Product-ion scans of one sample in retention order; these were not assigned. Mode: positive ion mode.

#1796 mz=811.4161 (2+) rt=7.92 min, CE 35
strong (>30%): 737.5562 736.7922 680.2499
medium (5-30%): 1222.5430 1166.3662 1165.4607 1164.4961 1066.3562 794.0920 793.3329 788.4933 722.7850 680.9170 666.5928
weak (<5%): 1223.5491 1221.6570 1067.3920 995.4254 802.0746 723.6049 665.9520 456.2653

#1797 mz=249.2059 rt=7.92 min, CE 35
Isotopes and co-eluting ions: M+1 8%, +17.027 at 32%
strong (>30%): 173.1842 115.0941
medium (5-30%): 230.9659 175.0995 117.0855 101.0772
weak (<5%): 193.1162 133.0492

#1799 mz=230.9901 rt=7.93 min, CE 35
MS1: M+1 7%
strong (>30%): 221.9013 215.0857 213.2310 202.2519 199.0499 175.1104 153.0517
medium (5-30%): 194.1995 185.0833 157.1523 114.0035

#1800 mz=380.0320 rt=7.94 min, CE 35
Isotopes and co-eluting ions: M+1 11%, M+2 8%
strong (>30%): 311.9081

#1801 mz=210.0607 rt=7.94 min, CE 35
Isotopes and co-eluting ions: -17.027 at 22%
strong (>30%): 192.9839
medium (5-30%): 174.9625

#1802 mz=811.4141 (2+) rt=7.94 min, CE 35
strong (>30%): 737.5485 736.7871 680.5067
medium (5-30%): 1222.4690 1166.5923 1165.5535 1164.4675 1066.4727 793.6370 788.5207 728.2772 723.0978 679.9004 666.6068
weak (<5%): 1223.5601 1221.4971 1065.4510 995.6817 994.5855 802.0153 681.4989 665.8897

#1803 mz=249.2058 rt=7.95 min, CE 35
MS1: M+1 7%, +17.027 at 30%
strong (>30%): 172.9914 115.0242
medium (5-30%): 231.0538 175.0258 117.0593 100.9743

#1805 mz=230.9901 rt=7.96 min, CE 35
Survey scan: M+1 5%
strong (>30%): 213.1608 212.2459 184.9244 176.1074
medium (5-30%): 213.8695 187.2329 127.1616 91.0407

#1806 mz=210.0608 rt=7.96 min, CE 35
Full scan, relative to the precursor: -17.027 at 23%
strong (>30%): 192.9299
medium (5-30%): 174.9304

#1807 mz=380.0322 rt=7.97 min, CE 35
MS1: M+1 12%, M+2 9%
strong (>30%): 311.9392

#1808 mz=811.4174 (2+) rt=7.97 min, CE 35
strong (>30%): 737.0171 680.5001
medium (5-30%): 1222.5050 1165.5098 1164.4678 1066.4924 793.5567 788.5120 737.9191 736.2741 723.0143 679.8719 666.9921 666.2217
weak (<5%): 1223.6078 1221.5505 1166.5312 1065.4329 995.5493 802.0236 728.1014 681.3749

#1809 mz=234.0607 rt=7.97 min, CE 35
strong (>30%): 216.0631 188.1543
medium (5-30%): 206.1785 191.1584 189.9435 187.1604 184.1954 178.1287 172.1023 170.1476 162.2104 148.1426
weak (<5%): 225.1650 193.0192 173.9737 164.0580 163.1084 152.9160 146.1244 132.0763 128.1620 84.0573

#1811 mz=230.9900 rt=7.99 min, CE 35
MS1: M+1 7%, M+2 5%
strong (>30%): 214.0676 213.1031 189.1428 185.0096
medium (5-30%): 211.9560 187.1619 175.1043 159.0079 127.0981 96.1097

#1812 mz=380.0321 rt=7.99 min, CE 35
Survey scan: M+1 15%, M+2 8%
strong (>30%): 311.9234

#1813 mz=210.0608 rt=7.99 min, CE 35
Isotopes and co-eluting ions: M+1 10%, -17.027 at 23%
strong (>30%): 192.9377
medium (5-30%): 174.9605

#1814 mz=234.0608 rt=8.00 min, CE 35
strong (>30%): 216.1877 189.8178 188.1671
medium (5-30%): 216.9697 206.0449 204.8832 199.0400 198.1712 193.2088 192.0725 186.1806 176.1211 172.1997 169.1438 163.0188 148.1797 134.0967 130.0807 121.1474 119.0240 105.1024
weak (<5%): 135.1748

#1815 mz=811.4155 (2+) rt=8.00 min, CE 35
strong (>30%): 737.4619 736.7601 680.1528
medium (5-30%): 1222.5206 1166.5663 1165.4850 1164.4894 1066.4513 794.1479 793.2742 788.5295 728.0589 723.4271 722.7643 680.9193 666.1926
weak (<5%): 1223.5305 1221.5012 1065.4463 995.4485 802.1348 667.0519

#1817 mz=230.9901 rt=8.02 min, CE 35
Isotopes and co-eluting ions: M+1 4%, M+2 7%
strong (>30%): 213.1500 199.0869
medium (5-30%): 222.2055 201.1245 185.0471 173.1342 170.8842 167.7955 148.1572 134.0149
weak (<5%): 158.8552

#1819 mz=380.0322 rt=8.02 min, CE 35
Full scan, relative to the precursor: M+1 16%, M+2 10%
strong (>30%): 311.9915

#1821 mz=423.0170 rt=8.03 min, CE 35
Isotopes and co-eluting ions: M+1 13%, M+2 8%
strong (>30%): 404.9690
medium (5-30%): 387.1035 377.2614 361.0870 354.8189 342.9911 327.1943 316.8969
weak (<5%): 363.0096 298.9943 230.9738

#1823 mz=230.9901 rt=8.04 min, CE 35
strong (>30%): 203.1572 189.0394 187.1143 126.9772
medium (5-30%): 199.1204 172.2233 125.1368 123.0089

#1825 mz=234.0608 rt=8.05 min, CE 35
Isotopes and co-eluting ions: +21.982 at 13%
strong (>30%): 216.0548 206.2193 190.1839
medium (5-30%): 217.1028 207.9110 192.1174 176.1250 173.0018 172.0904 169.0265 167.1289 163.1385 157.0066 145.9214 105.0445
weak (<5%): 156.0791 119.1157 96.1159

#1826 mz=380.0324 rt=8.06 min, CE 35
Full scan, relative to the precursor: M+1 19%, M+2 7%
strong (>30%): 311.9616

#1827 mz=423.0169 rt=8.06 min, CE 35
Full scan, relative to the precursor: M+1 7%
strong (>30%): 404.9077
medium (5-30%): 414.8813 361.1638 316.9032 230.9314
weak (<5%): 379.0002 377.1326 374.9750 355.0995 342.8551 326.9801 299.2413 289.0903 249.2425 195.2489 169.1458

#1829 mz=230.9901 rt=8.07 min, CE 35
strong (>30%): 213.1791 175.1369
medium (5-30%): 205.0157 202.9895 184.9955 169.1539 167.8675 159.1478 142.8783 129.0643 113.0182 69.8975
weak (<5%): 194.8739

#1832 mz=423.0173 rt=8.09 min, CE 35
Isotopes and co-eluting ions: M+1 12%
strong (>30%): 404.9589
medium (5-30%): 361.0874 327.0378 230.9683
weak (<5%): 387.1277 352.9961 316.9449

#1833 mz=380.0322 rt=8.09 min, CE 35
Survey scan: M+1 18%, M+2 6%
strong (>30%): 311.9647

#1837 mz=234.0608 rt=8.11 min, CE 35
strong (>30%): 215.9110 187.9838
medium (5-30%): 216.9073 206.1030 198.0450 193.0671 190.8468 189.9200 180.0417 176.1543 161.0576 159.2084 150.9126 149.1324 145.1494 139.0671 138.0856 137.0675 116.1453 108.0768 107.0317
weak (<5%): 170.1689

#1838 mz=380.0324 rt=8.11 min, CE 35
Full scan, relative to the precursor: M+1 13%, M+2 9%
strong (>30%): 311.9491

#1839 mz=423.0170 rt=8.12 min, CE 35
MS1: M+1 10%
strong (>30%): 405.0108
medium (5-30%): 361.0336 316.9717 249.0895
weak (<5%): 406.1862 387.1133 379.1480 347.8396 343.2180

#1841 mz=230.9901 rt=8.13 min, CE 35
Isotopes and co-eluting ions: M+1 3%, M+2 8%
strong (>30%): 213.1933 195.2490
medium (5-30%): 172.9949 161.1223 129.0586

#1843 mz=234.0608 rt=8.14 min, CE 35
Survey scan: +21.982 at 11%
strong (>30%): 216.2010 190.0444 188.1468
medium (5-30%): 215.2247 206.1250 176.2178 174.0289 173.0525 172.1007 161.0268 148.1383 137.1000 116.1016
weak (<5%): 217.0486 184.2112 170.0317 169.2069 144.0988 138.0464

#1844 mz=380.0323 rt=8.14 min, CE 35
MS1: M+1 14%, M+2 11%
strong (>30%): 311.9161

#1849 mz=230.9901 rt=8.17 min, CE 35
strong (>30%): 212.2690 196.1515 187.1686 169.1419 121.1602

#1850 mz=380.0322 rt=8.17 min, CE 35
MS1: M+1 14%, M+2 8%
strong (>30%): 311.9693

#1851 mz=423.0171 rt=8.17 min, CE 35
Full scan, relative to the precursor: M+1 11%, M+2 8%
strong (>30%): 404.9617
medium (5-30%): 361.1404 327.0778 317.2006 231.0273
weak (<5%): 387.0104 355.0087 318.7191 305.2028

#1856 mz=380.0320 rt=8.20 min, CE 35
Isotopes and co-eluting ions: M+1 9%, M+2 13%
strong (>30%): 311.9128

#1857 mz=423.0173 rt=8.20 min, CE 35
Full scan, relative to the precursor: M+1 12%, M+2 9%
strong (>30%): 405.0264
medium (5-30%): 377.3018 335.3341 332.8228 327.1004 317.0118
weak (<5%): 395.0532 386.9026 361.0483 358.7408 354.8066 334.7227 330.8691 319.0459 289.2212 254.8833 231.1688

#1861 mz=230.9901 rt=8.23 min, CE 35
strong (>30%): 213.1179
medium (5-30%): 214.2667 203.0842 199.2287 174.2251 162.0215 158.1645 152.1302 114.9024

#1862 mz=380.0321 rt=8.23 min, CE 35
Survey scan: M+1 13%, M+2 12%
strong (>30%): 311.9728

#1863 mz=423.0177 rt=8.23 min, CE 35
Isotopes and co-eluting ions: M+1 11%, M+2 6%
strong (>30%): 405.0004
medium (5-30%): 404.3938 360.9922 327.1348 317.0320 230.9761
weak (<5%): 363.2274 355.1308 335.0398 298.9911 287.2302 194.8165

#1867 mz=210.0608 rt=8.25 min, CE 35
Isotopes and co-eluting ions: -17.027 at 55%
strong (>30%): 192.9316
medium (5-30%): 175.0786

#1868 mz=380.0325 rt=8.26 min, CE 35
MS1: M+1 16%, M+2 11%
strong (>30%): 311.9553

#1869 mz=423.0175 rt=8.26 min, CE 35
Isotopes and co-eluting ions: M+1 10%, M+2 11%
strong (>30%): 404.9622
medium (5-30%): 326.9904 317.0627
weak (<5%): 413.3178 396.0254 394.3375 387.2923 360.9294 343.1631 291.0654 255.2053

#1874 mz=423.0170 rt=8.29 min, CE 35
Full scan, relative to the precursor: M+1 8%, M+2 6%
strong (>30%): 405.0473
medium (5-30%): 360.9683 327.0161 317.1626 230.9575
weak (<5%): 380.9724 377.1497 354.9798 342.9570 318.9377

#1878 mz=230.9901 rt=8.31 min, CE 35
strong (>30%): 214.1977 213.0193 187.1528 185.1987 167.0538 130.1217
medium (5-30%): 212.2036 199.1177 173.1163 168.0165 163.2139 151.0424 141.9238 141.1228
weak (<5%): 178.9827

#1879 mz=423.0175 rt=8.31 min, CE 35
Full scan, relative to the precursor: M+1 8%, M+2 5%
strong (>30%): 404.9474
medium (5-30%): 361.0847 317.1391 249.1458
weak (<5%): 393.3028 387.1411 377.3106 355.2662 351.0739 343.1838 319.0590 303.2062 246.7793 236.9187 230.9755

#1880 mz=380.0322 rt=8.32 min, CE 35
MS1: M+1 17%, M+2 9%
strong (>30%): 311.9575

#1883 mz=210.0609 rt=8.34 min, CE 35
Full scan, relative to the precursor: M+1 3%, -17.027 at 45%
strong (>30%): 192.8934
medium (5-30%): 174.9924

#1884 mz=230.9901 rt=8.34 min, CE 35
strong (>30%): 213.1935 186.1999 163.1719 145.0357
medium (5-30%): 212.0727 203.2477 195.2464 174.8508 146.1476 132.8300 130.1055

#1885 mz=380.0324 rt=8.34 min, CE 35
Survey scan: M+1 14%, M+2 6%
strong (>30%): 311.9717

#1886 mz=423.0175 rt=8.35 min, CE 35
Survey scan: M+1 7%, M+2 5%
strong (>30%): 404.9383
medium (5-30%): 317.0187
weak (<5%): 387.2374 361.1632 360.2133 319.0154 305.1843 288.9405 237.1432 231.2444 210.1973 195.0731

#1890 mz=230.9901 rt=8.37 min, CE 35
strong (>30%): 213.2281 186.9880
medium (5-30%): 217.2606 203.0794 124.0721

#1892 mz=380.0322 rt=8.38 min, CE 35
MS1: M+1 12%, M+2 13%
strong (>30%): 311.9874

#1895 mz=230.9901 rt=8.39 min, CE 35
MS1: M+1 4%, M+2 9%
strong (>30%): 213.0306 159.1302
medium (5-30%): 196.0718 195.0597 160.9513 141.0090 140.0928 123.0809 83.0910

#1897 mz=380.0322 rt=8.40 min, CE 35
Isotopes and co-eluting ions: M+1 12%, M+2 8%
strong (>30%): 311.9800

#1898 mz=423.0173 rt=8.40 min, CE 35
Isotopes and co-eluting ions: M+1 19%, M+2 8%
strong (>30%): 405.0631
medium (5-30%): 360.9674 327.0927 326.3949 298.9438
weak (<5%): 386.8372 379.1918 377.0309 336.0708 319.2401 317.1510 307.0714 281.9339 231.0385 228.7983

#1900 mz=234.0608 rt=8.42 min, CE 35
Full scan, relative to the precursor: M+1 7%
strong (>30%): 206.0799 188.1759 177.1139
medium (5-30%): 198.1031 192.1091 189.9418 173.1156 169.1566 162.9614 159.0741 150.1960 147.0548 132.1484 127.9785
weak (<5%): 210.9681 205.1707 181.1335 166.1783 161.1954 119.0453 96.0621

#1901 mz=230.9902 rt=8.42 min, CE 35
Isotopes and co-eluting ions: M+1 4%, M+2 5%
strong (>30%): 213.1528 195.1712 160.1415
medium (5-30%): 216.9851 187.0157 169.0501 79.0777

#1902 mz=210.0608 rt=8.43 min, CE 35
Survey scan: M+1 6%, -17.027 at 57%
strong (>30%): 192.9641
medium (5-30%): 174.9910

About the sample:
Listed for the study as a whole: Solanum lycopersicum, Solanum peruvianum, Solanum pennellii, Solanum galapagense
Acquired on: LTQ-FT (Thermo Fisher Scientific)
Sample: organism: Solanum peruvianum; tissue: fruit; cultivar: LA3858
Dataset: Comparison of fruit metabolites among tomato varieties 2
